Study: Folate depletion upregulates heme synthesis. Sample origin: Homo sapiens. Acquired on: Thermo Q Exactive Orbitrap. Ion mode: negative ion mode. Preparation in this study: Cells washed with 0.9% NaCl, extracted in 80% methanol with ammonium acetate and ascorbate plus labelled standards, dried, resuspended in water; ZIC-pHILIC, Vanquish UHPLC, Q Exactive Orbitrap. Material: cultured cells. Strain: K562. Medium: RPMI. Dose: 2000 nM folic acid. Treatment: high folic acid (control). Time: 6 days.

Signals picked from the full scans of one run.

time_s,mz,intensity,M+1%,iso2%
294,139.015,8.5e5,-,-
294,212.056,7.9e5,10,-
294,351.057,4.8e5,14,-
294,229.046,3.8e5,-,-
294,91.022,3.4e5,-,-
294,287.041,3.0e5,14,-
294,273.073,2.1e5,-,-
294,283.057,2.0e5,-,-
294,115.040,1.5e5,-,-
294,411.066,1.5e5,-,-
294,300.036,9.0e4,-,-
294,241.046,8.6e4,-,-
295,249.061,2.0e5,-,-
295,310.080,9.4e4,-,-
296,311.088,3.9e5,15,-
296,182.009,3.8e5,-,-
296,245.049,3.5e5,-,-
296,112.988,2.8e5,-,-
296,172.061,2.6e5,-,-
296,112.040,1.6e5,-,-
296,96.977,1.5e5,-,-
296,341.099,1.4e5,-,-
296,171.030,1.3e5,-,-
296,299.088,1.2e5,-,-
296,113.996,1.0e5,-,-
296,241.054,8.9e4,-,-
299,291.036,3.3e5,14,-
299,367.031,1.0e5,-,-
299,204.040,9.6e4,-,-
301,240.051,7.8e5,-,-
301,289.056,3.7e5,-,-
301,125.036,2.8e5,-,-
301,257.041,2.3e5,-,-
301,319.078,1.9e5,-,-
301,265.056,1.8e5,-,-
301,197.020,1.2e5,-,-
303,275.041,8.5e5,-,-
303,140.035,7.0e5,-,-
303,228.051,6.6e5,-,-
303,210.002,3.6e5,-,-
303,193.014,2.8e5,-,-
303,86.025,2.7e5,-,-
303,260.041,2.0e5,-,-
303,227.201,1.6e5,-,-
303,236.077,1.4e5,-,-
303,211.035,1.3e5,-,-
303,211.014,1.2e5,-,-
303,259.093,1.1e5,-,-
303,197.009,1.1e5,-,-
303,139.051,9.7e4,-,-
303,257.030,9.0e4,-,-
303,445.072,8.8e4,-,-
304,288.072,5.7e5,13,-
304,363.068,9.3e4,-,-
305,334.078,5.6e5,-,-
305,137.024,5.4e5,-,-
305,179.525,3.8e5,-,-
305,212.033,3.7e5,-,-
305,177.040,3.4e5,-,-
305,311.041,2.8e5,18,-
305,109.029,2.6e5,-,-
305,242.031,1.4e5,-,-
305,224.017,1.4e5,-,-
305,328.067,1.3e5,-,-
305,167.035,1.3e5,-,-
305,238.036,1.1e5,-,-
305,427.061,1.1e5,-,-
305,341.069,1.1e5,-,-
305,170.010,8.6e4,-,-
307,116.035,3.7e5,-,-
307,169.025,3.5e5,-,-
307,321.046,2.2e5,-,-
307,349.041,1.9e5,-,-
307,254.078,1.8e5,-,-
307,281.030,1.1e5,-,-
307,276.044,9.7e4,-,-
307,328.046,9.5e4,-,-
309,145.062,5.0e5,-,-
309,248.041,9.8e4,-,-
309,286.068,9.0e4,-,-
312,314.088,1.4e5,-,-
312,231.051,1.2e5,-,-
313,266.043,1.5e5,-,-
313,247.064,1.4e5,-,-
313,378.085,9.4e4,-,-
314,205.035,7.1e5,7,-
314,76.970,3.7e5,-,-
314,331.078,3.0e5,14,-
314,373.089,2.7e5,15,-
314,411.078,2.0e5,17,-
314,322.078,1.9e5,-,-
314,295.057,1.7e5,-,-
314,262.056,9.4e4,-,-
315,293.051,8.5e5,-,-
316,159.041,8.5e5,6,-
316,160.061,7.2e5,9,-
316,230.030,4.1e5,13,-
316,225.040,2.9e5,10,-
316,197.046,2.7e5,-,-
316,241.035,1.9e5,-,-
